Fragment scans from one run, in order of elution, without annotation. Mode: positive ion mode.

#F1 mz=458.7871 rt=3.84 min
{89.0543, 59}
{132.0971, 13}
{133.0818, 100}
{138.0606, 11}
{155.0965, 13}
{166.0832, 14}
{177.1077, 46}
{178.1136, 24}
{189.0786, 13}
{195.1214, 16}
{199.1791, 13}
{205.1126, 12}
{210.1068, 11}
{213.0749, 10}
{215.1347, 13}
{221.1361, 16}
{223.1465, 11}
{227.1733, 19}
{232.1249, 13}
{265.1581, 11}
{283.1760, 13}
{284.1756, 16}
{312.7245, 12}
{330.1887, 12}
{387.1559, 11}
{389.1718, 12}
{411.1836, 11}
{413.8956, 11}

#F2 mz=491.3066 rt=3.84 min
{86.0896, 57}
{89.0563, 33}
{102.0491, 51}
{112.0826, 24}
{120.0751, 22}
{133.0858, 33}
{136.0698, 22}
{155.0765, 90}
{177.1105, 62}
{203.1397, 93}
{215.1383, 51}
{217.1593, 22}
{221.1338, 23}
{225.1197, 25}
{235.1000, 29}
{243.1318, 26}
{263.1348, 42}
{283.1643, 28}
{284.1205, 100}
{285.1223, 28}
{318.1874, 27}
{325.7200, 37}
{365.2665, 23}
{376.7541, 24}
{383.2749, 26}
{384.2805, 31}
{468.3679, 90}
{486.2547, 45}

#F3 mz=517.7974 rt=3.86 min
{84.0753, 7}
{86.0928, 13}
{102.0501, 13}
{120.0765, 73}
{121.0799, 8}
{129.0974, 28}
{155.0755, 9}
{173.0869, 8}
{173.1251, 100}
{174.1271, 13}
{201.0840, 84}
{201.1210, 45}
{202.0886, 8}
{202.1239, 10}
{205.0957, 9}
{219.0956, 17}
{228.1683, 10}
{277.1171, 12}
{300.1914, 7}
{313.2233, 9}
{361.2183, 13}
{370.2424, 14}
{394.7568, 7}
{398.2411, 12}
{459.2762, 10}
{473.2693, 9}
{499.3231, 16}
{516.2804, 10}

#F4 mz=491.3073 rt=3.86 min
{86.0906, 49}
{102.0487, 44}
{120.0752, 14}
{133.0803, 29}
{134.0872, 13}
{155.0769, 37}
{188.0977, 13}
{203.1358, 90}
{215.1313, 16}
{235.1044, 13}
{244.0877, 19}
{256.1265, 14}
{263.1370, 21}
{283.1735, 15}
{284.1239, 100}
{285.1203, 14}
{351.2061, 15}
{366.2538, 16}
{369.2111, 16}
{383.2769, 30}
{384.2733, 16}
{390.2414, 24}
{390.7397, 13}
{397.2058, 19}
{468.3647, 50}
{469.3652, 15}
{482.2926, 13}
{486.2655, 12}

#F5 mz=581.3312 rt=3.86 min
{116.0627, 7}
{129.0988, 21}
{136.0717, 10}
{159.0847, 6}
{175.1061, 8}
{186.1191, 17}
{199.1767, 7}
{201.1188, 7}
{226.1183, 9}
{233.1496, 12}
{243.1394, 10}
{245.0738, 8}
{263.1340, 7}
{299.2066, 10}
{386.1811, 9}
{398.2782, 10}
{499.3328, 8}
{504.9442, 8}
{511.3503, 9}
{517.3405, 10}
{526.2891, 12}
{528.3063, 9}
{529.3047, 7}
{547.7852, 7}
{548.2783, 12}
{575.3284, 10}
{575.6538, 9}
{581.3311, 100}

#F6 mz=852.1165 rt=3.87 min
{187.1122, 6}
{202.0787, 6}
{203.1375, 7}
{517.2488, 8}
{625.3417, 6}
{638.6913, 7}
{728.8265, 6}
{791.4514, 6}
{797.1710, 7}
{832.7482, 5}
{841.7025, 6}
{843.1233, 21}
{843.3797, 8}
{843.6214, 12}
{843.8687, 8}
{843.9368, 6}
{844.1275, 6}
{844.4021, 6}
{844.8710, 6}
{846.1100, 7}
{848.1020, 11}
{848.3517, 6}
{848.6238, 8}
{849.1176, 7}
{849.3658, 8}
{849.4197, 6}
{850.0542, 11}
{852.1175, 100}

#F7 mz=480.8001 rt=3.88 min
{87.1001, 8}
{89.0549, 23}
{110.0664, 11}
{124.0716, 7}
{133.0818, 100}
{136.0748, 8}
{155.0930, 27}
{166.0798, 18}
{177.1084, 40}
{183.0891, 7}
{187.0859, 8}
{193.0938, 7}
{201.1324, 9}
{205.1041, 8}
{211.1100, 9}
{221.1411, 9}
{227.1066, 7}
{243.1512, 9}
{255.0980, 8}
{287.1352, 9}
{294.1685, 10}
{305.1602, 12}
{340.1940, 8}
{351.1664, 9}
{365.6993, 9}
{424.1782, 7}
{453.2480, 8}
{463.2452, 8}

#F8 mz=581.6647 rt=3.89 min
{84.0742, 10}
{120.0770, 17}
{129.0981, 26}
{132.0995, 19}
{136.0717, 11}
{159.0898, 13}
{183.1163, 12}
{185.1570, 10}
{186.1177, 11}
{187.1419, 10}
{217.0773, 10}
{226.1135, 20}
{227.1763, 12}
{233.1434, 16}
{263.1354, 10}
{398.2769, 10}
{447.2324, 9}
{476.2253, 12}
{491.7420, 9}
{492.9241, 14}
{503.9574, 10}
{515.2227, 9}
{517.3289, 17}
{529.2574, 13}
{537.9677, 9}
{557.2988, 14}
{576.3218, 10}
{581.6630, 100}

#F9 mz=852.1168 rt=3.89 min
{210.0825, 8}
{276.0381, 6}
{400.7415, 6}
{454.2874, 7}
{471.2022, 6}
{495.2754, 6}
{623.8282, 6}
{626.6658, 7}
{635.0710, 6}
{640.8395, 6}
{737.9158, 6}
{803.3558, 7}
{807.9942, 9}
{811.6992, 6}
{843.1310, 8}
{843.3912, 17}
{843.6432, 9}
{844.1257, 8}
{844.3968, 7}
{848.3538, 6}
{848.6062, 13}
{848.8541, 6}
{849.1149, 6}
{849.4802, 6}
{849.6254, 14}
{849.8627, 6}
{850.3746, 8}
{852.1151, 100}

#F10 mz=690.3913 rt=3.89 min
{120.0763, 25}
{136.0708, 15}
{159.0878, 20}
{200.1379, 19}
{201.1216, 17}
{227.0970, 17}
{229.1188, 59}
{231.1647, 41}
{246.1381, 20}
{340.1871, 16}
{357.1755, 100}
{358.1725, 24}
{456.2472, 70}
{457.2635, 79}
{567.8477, 22}
{569.3272, 38}
{570.3192, 16}
{575.3082, 52}
{576.3294, 45}
{631.8617, 26}
{632.3627, 18}
{669.0978, 16}
{683.3623, 37}
{683.5737, 26}
{684.2939, 16}
{687.3718, 20}
{688.3651, 25}
{690.3865, 62}

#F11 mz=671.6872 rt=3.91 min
{120.0767, 13}
{129.0960, 4}
{159.0890, 4}
{212.1349, 3}
{217.1271, 3}
{227.1023, 7}
{263.1372, 100}
{264.1384, 12}
{313.1531, 6}
{323.1700, 9}
{325.1592, 3}
{431.2158, 4}
{457.2639, 12}
{458.2665, 6}
{544.3106, 5}
{568.2785, 4}
{573.7868, 4}
{585.3030, 10}
{586.2979, 4}
{651.5142, 4}
{661.3368, 4}
{665.8945, 6}
{666.0977, 5}
{669.1046, 4}
{669.3082, 8}
{669.4161, 4}
{669.4980, 6}
{669.7037, 6}

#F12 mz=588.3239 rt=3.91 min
{87.0491, 14}
{120.0776, 97}
{121.0784, 22}
{129.0961, 20}
{173.1250, 28}
{199.1740, 23}
{227.1739, 14}
{233.1640, 100}
{234.1632, 33}
{261.1577, 70}
{262.1597, 13}
{344.1817, 18}
{345.1602, 26}
{357.1787, 14}
{390.1979, 20}
{460.2576, 38}
{469.2888, 11}
{478.2926, 11}
{494.2632, 26}
{494.7645, 14}
{504.2329, 13}
{516.7980, 12}
{553.3022, 12}
{566.3182, 17}
{573.3375, 39}
{579.3057, 13}
{584.9874, 16}
{588.3214, 39}

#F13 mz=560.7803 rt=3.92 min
{101.0659, 16}
{201.1209, 15}
{209.0943, 14}
{215.1368, 22}
{223.1050, 100}
{237.1180, 25}
{242.1476, 22}
{245.1794, 15}
{251.1008, 58}
{252.1019, 18}
{263.1470, 25}
{287.1300, 24}
{299.1718, 23}
{312.1527, 16}
{316.1505, 28}
{346.1605, 17}
{380.1434, 86}
{381.1496, 22}
{381.6751, 15}
{382.6727, 17}
{398.1637, 56}
{429.2350, 19}
{445.7094, 17}
{469.2468, 18}
{480.2212, 14}
{497.2347, 39}
{512.2365, 17}
{550.7646, 18}

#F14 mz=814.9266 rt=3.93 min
{157.0921, 8}
{201.1277, 7}
{262.1367, 9}
{329.1861, 8}
{362.2171, 8}
{512.3104, 7}
{526.3084, 9}
{553.2137, 10}
{568.7570, 8}
{572.6946, 8}
{684.3817, 7}
{711.9774, 8}
{713.1299, 8}
{727.5539, 7}
{733.0583, 8}
{751.9449, 9}
{755.7614, 8}
{795.7796, 8}
{806.9180, 14}
{807.3988, 8}
{811.4714, 8}
{811.8179, 11}
{812.3456, 8}
{812.4553, 9}
{812.8959, 11}
{813.2606, 7}
{813.3878, 12}
{814.9248, 100}

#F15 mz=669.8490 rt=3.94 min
{120.0783, 35}
{136.0720, 5}
{166.0816, 15}
{212.1344, 10}
{226.1118, 7}
{227.1037, 16}
{229.1514, 12}
{263.1365, 100}
{264.1454, 18}
{277.1186, 8}
{313.1541, 26}
{314.1567, 8}
{323.1736, 7}
{355.2721, 6}
{374.1753, 11}
{427.2453, 5}
{457.2657, 9}
{513.7786, 6}
{539.2534, 13}
{540.2570, 7}
{540.7763, 5}
{550.3270, 5}
{559.2901, 5}
{573.3192, 8}
{584.3842, 5}
{585.3098, 6}
{587.8162, 5}
{669.8536, 25}

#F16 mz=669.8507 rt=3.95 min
{120.0761, 71}
{166.0832, 38}
{195.1105, 6}
{212.1372, 12}
{227.1001, 18}
{244.1265, 8}
{263.1381, 100}
{264.1404, 11}
{313.1529, 54}
{314.1540, 14}
{323.1657, 10}
{355.2698, 10}
{374.1733, 10}
{499.7838, 7}
{504.7763, 7}
{513.7843, 8}
{514.2913, 11}
{539.2507, 27}
{540.2431, 10}
{573.3131, 7}
{574.7888, 7}
{578.8168, 7}
{585.3019, 11}
{587.3075, 9}
{587.8053, 12}
{640.2949, 7}
{667.3873, 6}
{669.8514, 40}

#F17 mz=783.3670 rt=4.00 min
{101.0643, 14}
{110.0665, 7}
{183.1487, 28}
{184.1502, 8}
{193.0925, 5}
{205.0944, 10}
{211.1427, 33}
{212.1424, 8}
{213.0849, 5}
{226.1149, 5}
{241.0784, 8}
{318.1805, 7}
{341.1529, 7}
{369.1379, 50}
{369.1857, 5}
{370.1368, 10}
{415.2308, 100}
{416.2359, 13}
{438.1960, 19}
{466.1940, 38}
{467.1894, 8}
{543.2814, 6}
{551.2840, 14}
{552.2926, 10}
{579.2742, 20}
{580.2874, 7}
{670.7204, 5}
{777.4553, 5}

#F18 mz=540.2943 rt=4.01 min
{120.0715, 9}
{129.0975, 10}
{166.0837, 9}
{173.1251, 100}
{174.1340, 10}
{183.1090, 7}
{184.1071, 8}
{189.1207, 15}
{201.1212, 44}
{212.1036, 11}
{229.1511, 7}
{263.1369, 70}
{264.1459, 12}
{277.1150, 8}
{288.1489, 7}
{297.1543, 49}
{298.1586, 8}
{325.1498, 21}
{325.1872, 15}
{326.1554, 16}
{342.2147, 12}
{410.2366, 7}
{425.2345, 7}
{426.2432, 6}
{438.2347, 19}
{440.2310, 11}
{453.2353, 15}
{524.2846, 8}

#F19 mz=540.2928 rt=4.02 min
{86.0914, 23}
{120.0757, 15}
{129.0961, 10}
{173.1253, 90}
{184.1036, 7}
{189.1172, 15}
{201.1201, 28}
{212.0997, 18}
{229.1506, 8}
{231.1134, 6}
{242.1421, 10}
{249.1226, 17}
{263.1382, 100}
{264.1379, 18}
{277.1122, 13}
{297.1556, 56}
{298.1547, 9}
{325.1501, 41}
{325.1854, 12}
{326.1626, 7}
{408.2172, 8}
{410.2423, 7}
{425.2448, 7}
{438.2362, 13}
{439.2427, 10}
{453.2460, 13}
{524.2766, 8}
{538.3146, 8}

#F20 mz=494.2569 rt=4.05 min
{86.0918, 34}
{90.0503, 10}
{110.0680, 33}
{127.0825, 9}
{136.0699, 24}
{152.0758, 9}
{155.0780, 42}
{166.0576, 8}
{197.1004, 24}
{203.1358, 20}
{207.1266, 9}
{208.0747, 15}
{225.0961, 100}
{226.0995, 17}
{235.1168, 35}
{240.1654, 14}
{268.1635, 11}
{301.1225, 7}
{318.1527, 9}
{356.1876, 7}
{372.1649, 21}
{373.1705, 7}
{398.1780, 8}
{410.7091, 20}
{424.7064, 64}
{425.2056, 17}
{425.7065, 11}
{492.2538, 10}

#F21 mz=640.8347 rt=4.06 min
{120.0740, 11}
{138.0635, 11}
{167.0907, 10}
{169.0932, 11}
{171.0682, 16}
{187.1393, 16}
{228.1160, 18}
{239.1084, 14}
{261.1539, 10}
{263.1358, 100}
{264.1427, 14}
{279.1311, 13}
{323.1748, 11}
{395.2233, 11}
{399.2369, 11}
{441.1864, 10}
{444.9648, 13}
{484.0498, 11}
{536.8599, 13}
{540.7687, 13}
{542.1810, 11}
{581.8438, 10}
{593.2837, 13}
{594.2323, 10}
{627.7316, 14}
{631.3582, 16}
{632.9280, 11}
{638.3255, 13}

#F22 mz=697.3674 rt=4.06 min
{86.0912, 13}
{110.0665, 8}
{229.1125, 9}
{242.1499, 7}
{268.1635, 16}
{285.1353, 11}
{335.1366, 8}
{342.1987, 15}
{353.2509, 8}
{381.1939, 13}
{381.2453, 9}
{470.2570, 23}
{471.2875, 8}
{567.2648, 8}
{582.3143, 9}
{582.9075, 7}
{583.3455, 21}
{588.7091, 8}
{596.3021, 10}
{618.2928, 7}
{652.8481, 11}
{653.3301, 11}
{658.6736, 9}
{676.4694, 9}
{694.3834, 15}
{695.3448, 10}
{695.4864, 8}
{697.3688, 100}

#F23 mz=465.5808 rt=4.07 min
{86.0906, 49}
{90.0493, 19}
{110.0660, 83}
{120.0785, 29}
{127.0829, 15}
{136.0743, 29}
{155.0795, 55}
{191.1194, 18}
{203.1371, 23}
{207.1182, 15}
{235.1202, 40}
{240.1668, 34}
{257.1368, 57}
{285.1306, 32}
{318.1461, 34}
{359.2046, 15}
{367.1922, 70}
{367.6954, 42}
{370.1928, 16}
{381.1881, 100}
{381.6821, 38}
{382.1865, 32}
{396.1724, 28}
{403.2279, 18}
{408.9215, 15}
{414.1751, 42}
{449.2171, 15}
{462.7235, 39}

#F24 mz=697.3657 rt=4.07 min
{106.0616, 6}
{231.1637, 6}
{242.1496, 7}
{268.1611, 6}
{285.1334, 17}
{342.2004, 15}
{359.2244, 8}
{381.1770, 7}
{381.2556, 6}
{381.6885, 7}
{385.2358, 7}
{426.1936, 9}
{470.2932, 20}
{482.7327, 6}
{527.2651, 9}
{558.2914, 6}
{566.3184, 7}
{567.7709, 6}
{582.8067, 7}
{583.3470, 20}
{652.8300, 14}
{653.3405, 15}
{654.3190, 6}
{683.7351, 6}
{693.8925, 6}
{694.9265, 8}
{695.3767, 8}
{697.3659, 100}

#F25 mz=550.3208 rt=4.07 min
{93.0620, 4}
{120.0787, 10}
{129.0975, 6}
{187.1407, 12}
{201.1245, 4}
{215.1295, 9}
{226.1163, 4}
{229.1520, 100}
{230.1576, 7}
{243.1073, 5}
{277.1999, 4}
{316.1648, 4}
{326.2055, 5}
{326.8351, 4}
{329.1779, 5}
{330.2006, 6}
{353.1362, 5}
{354.1610, 4}
{398.2351, 6}
{427.1949, 4}
{443.2296, 5}
{460.2277, 4}
{465.2730, 4}
{492.7722, 5}
{509.7185, 4}
{514.9229, 4}
{540.2443, 4}
{541.3058, 4}

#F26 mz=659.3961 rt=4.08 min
{86.0923, 11}
{87.0982, 11}
{120.0758, 23}
{125.1055, 10}
{159.0891, 10}
{168.1050, 9}
{173.1219, 24}
{198.0715, 10}
{199.1737, 12}
{201.1226, 100}
{227.1713, 23}
{233.1186, 13}
{256.1423, 9}
{300.1472, 14}
{302.1246, 11}
{313.1133, 9}
{314.2046, 43}
{325.1871, 9}
{351.2062, 12}
{362.2040, 9}
{438.2980, 9}
{453.6734, 10}
{459.2866, 13}
{506.1435, 11}
{542.3055, 15}
{588.6880, 11}
{625.8790, 9}
{655.2197, 10}

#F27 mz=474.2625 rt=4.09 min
{84.0744, 29}
{86.0896, 19}
{95.0537, 18}
{110.0665, 39}
{130.0805, 26}
{136.0728, 96}
{147.1076, 30}
{166.0796, 18}
{169.1314, 28}
{217.1345, 24}
{225.0940, 18}
{226.1282, 19}
{229.1209, 26}
{234.1357, 18}
{249.1549, 23}
{251.1020, 45}
{253.1659, 100}
{270.1969, 28}
{277.1580, 20}
{278.1541, 75}
{355.2848, 19}
{385.2166, 28}
{392.1859, 19}
{400.1933, 27}
{426.3158, 26}
{433.2106, 18}
{443.2004, 18}
{448.2762, 21}

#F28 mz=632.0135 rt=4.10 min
{111.0656, 8}
{120.0766, 12}
{130.0787, 13}
{136.0724, 14}
{159.0842, 7}
{185.0581, 9}
{200.1369, 8}
{215.1358, 15}
{230.1169, 11}
{231.1712, 10}
{237.1173, 8}
{263.1026, 7}
{268.1353, 7}
{276.1310, 8}
{278.1517, 32}
{279.1389, 11}
{286.1380, 12}
{301.1620, 12}
{302.1129, 7}
{323.2163, 8}
{385.2434, 12}
{432.1648, 7}
{507.2953, 8}
{520.0591, 7}
{569.3041, 8}
{602.3271, 7}
{613.5756, 8}
{632.0104, 100}

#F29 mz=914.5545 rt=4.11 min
{215.1332, 8}
{270.1494, 7}
{271.1432, 10}
{339.1766, 9}
{369.2116, 9}
{400.2042, 10}
{428.2527, 8}
{482.2969, 14}
{483.3000, 8}
{500.2648, 10}
{530.2909, 9}
{535.2917, 8}
{553.3068, 11}
{554.2894, 8}
{569.3306, 14}
{571.3105, 23}
{613.3962, 24}
{614.3879, 18}
{652.3627, 28}
{653.3775, 7}
{670.3755, 61}
{671.3796, 22}
{765.4531, 27}
{783.4650, 28}
{784.4611, 15}
{857.7103, 7}
{871.8787, 8}
{914.5638, 100}

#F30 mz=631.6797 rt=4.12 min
{95.0808, 11}
{101.0708, 9}
{127.0812, 9}
{134.0834, 10}
{136.0712, 14}
{159.0905, 10}
{163.1044, 9}
{187.1389, 11}
{197.1226, 9}
{215.1331, 11}
{226.1474, 13}
{229.1546, 12}
{243.1074, 9}
{279.1750, 9}
{283.1385, 9}
{347.1548, 12}
{366.1520, 10}
{385.2053, 12}
{392.6590, 11}
{470.3066, 10}
{503.1916, 9}
{542.8692, 10}
{570.8041, 11}
{593.6294, 10}
{604.3474, 10}
{627.2060, 9}
{629.3489, 12}
{631.6757, 100}

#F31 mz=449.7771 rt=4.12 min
{84.0385, 46}
{86.0956, 46}
{104.0451, 42}
{120.0765, 100}
{149.0546, 43}
{155.0812, 37}
{166.0785, 46}
{170.0620, 48}
{170.1326, 39}
{185.1575, 38}
{186.1083, 45}
{217.0814, 37}
{231.1744, 42}
{232.1676, 56}
{240.1286, 39}
{244.1634, 42}
{256.1315, 37}
{263.1415, 62}
{339.2434, 39}
{360.8969, 42}
{362.2395, 41}
{379.1248, 43}
{389.1621, 37}
{413.2226, 79}
{430.2682, 63}
{431.2883, 45}
{435.6555, 62}
{448.1336, 47}

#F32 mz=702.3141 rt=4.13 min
{87.0732, 13}
{120.0749, 62}
{199.1783, 23}
{201.1191, 21}
{217.1291, 71}
{218.1383, 13}
{229.1183, 55}
{242.1509, 21}
{244.1256, 16}
{245.1254, 60}
{246.1346, 18}
{249.1171, 20}
{329.1468, 19}
{333.0889, 19}
{342.1991, 28}
{343.1998, 23}
{356.1572, 23}
{359.2325, 20}
{374.1714, 21}
{426.1992, 100}
{427.2010, 34}
{468.7576, 16}
{470.2639, 47}
{471.2636, 24}
{475.2243, 18}
{584.3344, 22}
{631.3508, 13}
{700.4307, 16}

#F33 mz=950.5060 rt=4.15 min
{116.0675, 13}
{264.1687, 10}
{365.1949, 9}
{402.2276, 9}
{438.2342, 8}
{458.2393, 9}
{472.2392, 8}
{535.2841, 15}
{536.2867, 9}
{561.2745, 9}
{614.3210, 22}
{632.3456, 8}
{729.3912, 100}
{730.3857, 26}
{731.4066, 9}
{732.3765, 14}
{752.3745, 8}
{834.7148, 8}
{861.4080, 8}
{876.4572, 28}
{877.4503, 9}
{878.4744, 12}
{891.4755, 14}
{905.4753, 8}
{911.6571, 8}
{937.1478, 9}
{939.1455, 11}
{947.4688, 9}

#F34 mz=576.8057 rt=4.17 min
{120.0765, 39}
{132.0930, 7}
{136.0694, 8}
{187.1386, 8}
{198.0554, 7}
{216.1200, 12}
{219.1475, 100}
{230.0730, 14}
{247.1425, 27}
{279.1737, 9}
{288.1981, 15}
{300.1564, 15}
{313.1542, 7}
{335.1461, 8}
{361.1893, 8}
{362.2044, 33}
{378.2108, 13}
{397.2181, 7}
{417.2424, 11}
{434.1443, 7}
{438.7065, 7}
{441.2395, 7}
{474.7436, 8}
{476.2171, 10}
{564.3077, 45}
{565.3124, 13}
{574.8114, 14}
{576.8087, 14}

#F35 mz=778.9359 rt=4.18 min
{84.0766, 12}
{185.1639, 12}
{213.1558, 12}
{229.1582, 16}
{280.1705, 11}
{328.2000, 10}
{342.2009, 41}
{439.2988, 13}
{441.2682, 24}
{442.2710, 15}
{486.2639, 11}
{553.2876, 14}
{559.7925, 14}
{588.3319, 45}
{589.3495, 11}
{597.7937, 10}
{608.6523, 12}
{619.3979, 10}
{668.3760, 10}
{674.8004, 12}
{696.3771, 16}
{711.9954, 13}
{720.7270, 11}
{753.8516, 10}
{772.4094, 16}
{775.3893, 11}
{775.8811, 11}
{778.9382, 100}

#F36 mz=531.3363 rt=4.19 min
{86.0930, 26}
{101.0641, 7}
{129.1052, 16}
{136.0655, 11}
{155.0946, 11}
{157.0923, 12}
{159.0902, 13}
{173.0865, 12}
{185.0939, 8}
{187.1421, 100}
{195.1149, 7}
{199.1018, 8}
{199.1725, 11}
{213.1549, 8}
{215.1355, 19}
{226.1516, 10}
{263.1365, 11}
{272.1564, 19}
{277.1490, 12}
{283.1888, 13}
{284.1885, 9}
{357.1778, 14}
{382.2542, 12}
{445.0371, 9}
{483.2950, 10}
{495.3325, 12}
{500.2719, 10}
{511.5004, 9}

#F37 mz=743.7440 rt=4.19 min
{217.1134, 48}
{229.1502, 54}
{262.0922, 32}
{450.2477, 100}
{450.7682, 33}
{490.2445, 34}
{558.3181, 42}
{574.6713, 32}
{611.3148, 52}
{614.3285, 34}
{614.8454, 70}
{615.3539, 32}
{636.7637, 31}
{640.8340, 33}
{641.6069, 30}
{665.3668, 58}
{667.7705, 36}
{674.3939, 49}
{695.6929, 39}
{707.9207, 32}
{714.0457, 46}
{714.3813, 32}
{722.7565, 72}
{722.9186, 36}
{731.4089, 42}
{740.8696, 33}
{741.3535, 53}
{741.5469, 31}

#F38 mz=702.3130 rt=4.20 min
{120.0772, 21}
{159.0863, 15}
{173.1228, 17}
{184.0710, 13}
{201.1200, 13}
{211.1410, 20}
{214.1549, 18}
{215.1438, 15}
{217.1298, 100}
{242.1450, 38}
{245.1272, 65}
{246.1270, 15}
{249.1196, 33}
{261.1563, 14}
{277.1114, 15}
{324.1442, 15}
{329.1489, 38}
{330.1573, 14}
{342.1987, 38}
{357.1709, 18}
{359.2348, 18}
{426.2010, 74}
{427.2031, 21}
{428.2096, 24}
{573.2732, 14}
{624.3221, 13}
{664.0357, 13}
{689.5792, 14}

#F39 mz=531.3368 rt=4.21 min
{86.0896, 16}
{129.0973, 34}
{136.0700, 6}
{156.0719, 7}
{157.0951, 9}
{171.1119, 12}
{173.1256, 8}
{181.0932, 8}
{185.0887, 10}
{185.1659, 7}
{187.1408, 100}
{188.1470, 12}
{199.1856, 8}
{213.1564, 9}
{215.1364, 25}
{226.1522, 7}
{227.1732, 7}
{258.1454, 6}
{268.1243, 8}
{284.1938, 14}
{340.1896, 7}
{357.1783, 9}
{371.2294, 8}
{382.2415, 12}
{399.2231, 6}
{456.2433, 9}
{497.8266, 9}
{528.8395, 8}

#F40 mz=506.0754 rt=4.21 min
{120.0759, 10}
{129.0966, 42}
{157.0940, 12}
{171.1078, 19}
{173.1225, 10}
{181.0933, 12}
{187.1407, 100}
{188.1478, 15}
{199.1796, 30}
{215.1374, 32}
{226.1545, 13}
{227.1801, 14}
{228.1711, 13}
{240.1325, 19}
{252.1295, 10}
{260.1937, 26}
{284.1963, 21}
{286.1366, 11}
{325.2254, 10}
{357.1769, 17}
{371.2313, 20}
{382.2434, 20}
{440.7872, 18}
{449.7887, 15}
{495.3345, 14}
{497.3237, 23}
{497.8199, 11}
{498.3263, 13}

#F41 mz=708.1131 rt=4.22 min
{166.0887, 11}
{171.1113, 16}
{187.1413, 34}
{188.1458, 24}
{215.1332, 100}
{228.1341, 13}
{242.1395, 12}
{299.1710, 12}
{302.1745, 12}
{339.1833, 14}
{410.2462, 11}
{427.2015, 12}
{465.9110, 11}
{483.2856, 10}
{577.2936, 14}
{578.2966, 11}
{595.3802, 11}
{603.3298, 11}
{607.3790, 17}
{631.0816, 10}
{636.3976, 17}
{637.3339, 12}
{680.7471, 11}
{687.3632, 11}
{701.0018, 12}
{702.1331, 10}
{706.3677, 31}
{708.1092, 45}

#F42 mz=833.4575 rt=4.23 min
{215.1356, 100}
{238.1170, 18}
{429.2311, 12}
{486.2556, 29}
{542.3216, 23}
{558.3075, 22}
{584.8229, 50}
{585.3199, 61}
{585.8207, 22}
{586.3369, 12}
{614.3548, 21}
{614.8362, 22}
{615.3424, 37}
{615.8388, 15}
{635.3488, 15}
{643.3710, 17}
{656.8709, 11}
{665.3698, 68}
{665.8584, 26}
{666.3709, 24}
{714.4049, 13}
{715.3986, 11}
{793.4370, 12}
{800.4310, 39}
{801.4288, 14}
{831.4816, 37}
{831.9311, 16}
{833.4556, 25}

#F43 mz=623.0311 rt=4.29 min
{84.0387, 10}
{86.0908, 8}
{101.0641, 12}
{129.0949, 8}
{136.0755, 8}
{152.1369, 11}
{159.0930, 9}
{171.1114, 13}
{201.1180, 9}
{215.1121, 9}
{225.0973, 11}
{232.0935, 9}
{271.1667, 9}
{289.9348, 12}
{301.1455, 9}
{342.1940, 16}
{393.9782, 15}
{395.2155, 8}
{413.9969, 9}
{414.9792, 10}
{419.9458, 8}
{475.9895, 19}
{477.9872, 22}
{485.7690, 11}
{491.7366, 10}
{540.0074, 56}
{559.0175, 9}
{623.0303, 100}

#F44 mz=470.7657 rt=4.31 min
{86.0913, 71}
{147.0406, 33}
{173.1224, 62}
{189.0933, 33}
{197.1312, 77}
{201.1186, 70}
{205.1125, 31}
{216.1251, 30}
{227.1719, 80}
{237.1372, 100}
{245.1862, 70}
{254.1560, 80}
{263.1352, 35}
{316.9318, 30}
{322.2204, 32}
{336.0143, 33}
{351.1984, 36}
{362.0493, 36}
{362.9997, 37}
{384.2045, 31}
{389.1159, 34}
{402.2141, 40}
{407.2196, 32}
{419.2476, 57}
{427.1985, 30}
{435.1798, 34}
{454.2191, 41}
{466.2227, 36}

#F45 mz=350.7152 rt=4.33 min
{84.0386, 7}
{106.0608, 41}
{114.0319, 39}
{131.0533, 6}
{146.0551, 12}
{160.0393, 100}
{161.0423, 15}
{164.0678, 7}
{173.0702, 10}
{183.1065, 7}
{189.0640, 9}
{191.0780, 9}
{192.0613, 7}
{201.0646, 22}
{201.1214, 52}
{202.1289, 6}
{213.0634, 6}
{214.0559, 7}
{229.1149, 24}
{251.1117, 8}
{259.0729, 9}
{260.0773, 11}
{261.1021, 6}
{273.1044, 10}
{305.0952, 21}
{333.0853, 8}
{334.0887, 7}
{342.1998, 8}

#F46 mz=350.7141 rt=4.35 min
{106.0607, 33}
{114.0323, 44}
{118.0592, 10}
{131.1147, 11}
{146.0571, 17}
{156.0980, 9}
{158.0553, 6}
{160.0403, 100}
{164.0663, 8}
{173.0679, 9}
{185.0670, 6}
{187.0485, 9}
{189.0635, 11}
{197.1252, 5}
{201.0661, 13}
{201.1213, 62}
{202.1234, 10}
{213.0634, 13}
{222.0918, 7}
{229.1158, 35}
{241.0544, 8}
{251.1159, 5}
{259.0697, 14}
{260.0719, 7}
{279.1241, 6}
{305.0884, 5}
{322.1176, 7}
{333.0905, 9}

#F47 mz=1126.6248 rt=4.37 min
{233.0735, 4}
{416.2510, 4}
{418.9151, 5}
{464.7564, 5}
{517.2180, 4}
{521.2186, 4}
{534.7894, 4}
{616.3153, 4}
{662.8546, 3}
{714.3722, 5}
{927.1066, 3}
{947.0234, 4}
{965.6564, 6}
{969.6264, 3}
{987.5531, 5}
{988.6376, 3}
{989.9766, 4}
{992.2272, 4}
{1035.1276, 4}
{1042.2637, 4}
{1049.3906, 4}
{1071.3677, 4}
{1072.5824, 4}
{1123.8451, 5}
{1124.2390, 4}
{1124.4908, 4}
{1124.6143, 4}
{1126.6189, 100}

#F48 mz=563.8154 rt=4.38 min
{86.0915, 38}
{118.0816, 31}
{129.0975, 17}
{155.1139, 17}
{173.1251, 34}
{197.1273, 55}
{201.1211, 20}
{205.1135, 21}
{225.1178, 27}
{254.1583, 58}
{284.1599, 31}
{294.1462, 44}
{302.1690, 61}
{311.1661, 22}
{312.1527, 82}
{339.6967, 17}
{351.6958, 100}
{352.1956, 24}
{373.2335, 59}
{379.2346, 87}
{380.2371, 37}
{397.2418, 40}
{398.2458, 20}
{401.2300, 50}
{407.2248, 45}
{408.2407, 27}
{425.2375, 19}
{449.2377, 19}

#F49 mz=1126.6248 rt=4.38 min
{186.0735, 3}
{215.1397, 2}
{218.1540, 2}
{267.0634, 2}
{274.0837, 2}
{468.2667, 2}
{506.2388, 2}
{537.2386, 2}
{658.2466, 2}
{673.3659, 2}
{686.7299, 3}
{696.2400, 2}
{807.1920, 2}
{839.1199, 2}
{903.4090, 2}
{948.9788, 2}
{991.4351, 2}
{1013.7373, 2}
{1042.8269, 2}
{1080.7114, 2}
{1090.5555, 2}
{1103.1493, 2}
{1122.6121, 2}
{1123.6235, 2}
{1124.1029, 2}
{1124.3661, 2}
{1124.8221, 2}
{1126.6248, 100}

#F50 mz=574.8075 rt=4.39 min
{118.0802, 3}
{120.0721, 5}
{129.1006, 5}
{173.1195, 2}
{187.0885, 4}
{187.1436, 4}
{230.1506, 2}
{261.1165, 3}
{284.1353, 3}
{294.1420, 3}
{302.1673, 3}
{311.1835, 3}
{312.1519, 5}
{351.7079, 4}
{352.1940, 3}
{379.2302, 9}
{397.2432, 3}
{399.7335, 5}
{427.5159, 3}
{481.7477, 3}
{525.2736, 25}
{525.7636, 5}
{526.2700, 6}
{548.7338, 2}
{550.9242, 3}
{559.7804, 3}
{560.7834, 7}
{574.8073, 100}

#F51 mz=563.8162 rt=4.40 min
{86.0888, 79}
{118.0839, 30}
{120.0759, 32}
{155.1116, 19}
{173.1249, 100}
{197.1284, 60}
{198.1265, 21}
{205.1142, 23}
{206.1224, 28}
{225.1244, 49}
{237.1348, 24}
{254.1599, 41}
{279.1566, 21}
{284.1567, 22}
{294.1454, 19}
{302.1698, 94}
{312.1567, 49}
{313.1530, 24}
{351.7020, 76}
{373.2335, 54}
{379.2351, 56}
{397.2445, 49}
{401.2269, 47}
{407.2306, 38}
{408.2363, 19}
{425.2412, 23}
{449.2349, 32}
{488.2710, 20}

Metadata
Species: Homo sapiens
MS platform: maXis
Clinical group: cystic fibrosis
Method: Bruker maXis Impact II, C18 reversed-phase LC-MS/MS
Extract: ethyl acetate and methanol
Material: sputum
Project: Longitudinal CF Sputum Samples
Tags: Cystic Fibrosis
